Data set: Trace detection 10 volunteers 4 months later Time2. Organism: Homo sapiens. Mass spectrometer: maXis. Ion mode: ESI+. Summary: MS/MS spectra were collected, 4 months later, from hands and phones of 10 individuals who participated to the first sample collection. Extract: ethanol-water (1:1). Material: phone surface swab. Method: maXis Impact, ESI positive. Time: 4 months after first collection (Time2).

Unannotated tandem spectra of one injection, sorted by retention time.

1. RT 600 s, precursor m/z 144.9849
m/z: 84.9584 | y: 233; m/z: 85.9622 | y: 76; m/z: 102.9569 | y: 60; m/z: 103.9562 | y: 149; m/z: 104.0080 | y: 118; m/z: 105.0128 | y: 54; m/z: 114.9578 | y: 70; m/z: 121.9674 | y: 745; m/z: 125.9873 | y: 273; m/z: 127.9777 | y: 70; m/z: 131.9628 | y: 293; m/z: 132.9467 | y: 54; m/z: 141.9946 | y: 68; m/z: 144.9834 | y: 999

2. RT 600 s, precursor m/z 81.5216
m/z: 79.0181 | y: 999; m/z: 79.5164 | y: 101; m/z: 79.7752 | y: 46; m/z: 80.0164 | y: 119

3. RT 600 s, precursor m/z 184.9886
m/z: 84.9619 | y: 489; m/z: 99.9673 | y: 451; m/z: 114.9585 | y: 510; m/z: 117.9792 | y: 780; m/z: 119.9728 | y: 497; m/z: 125.9879 | y: 708; m/z: 141.0036 | y: 329; m/z: 143.9591 | y: 978; m/z: 143.9955 | y: 936; m/z: 145.9283 | y: 413; m/z: 161.9706 | y: 999; m/z: 162.0103 | y: 514; m/z: 162.9698 | y: 367; m/z: 163.9677 | y: 510

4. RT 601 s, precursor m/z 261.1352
m/z: 84.9636 | y: 877; m/z: 140.8987 | y: 645; m/z: 188.8573 | y: 511; m/z: 192.9406 | y: 451; m/z: 194.0452 | y: 804; m/z: 200.8743 | y: 633; m/z: 217.1507 | y: 999; m/z: 218.9463 | y: 645; m/z: 220.9367 | y: 500; m/z: 222.1841 | y: 500; m/z: 232.9328 | y: 511; m/z: 236.9656 | y: 560; m/z: 245.9083 | y: 694; m/z: 255.9615 | y: 536
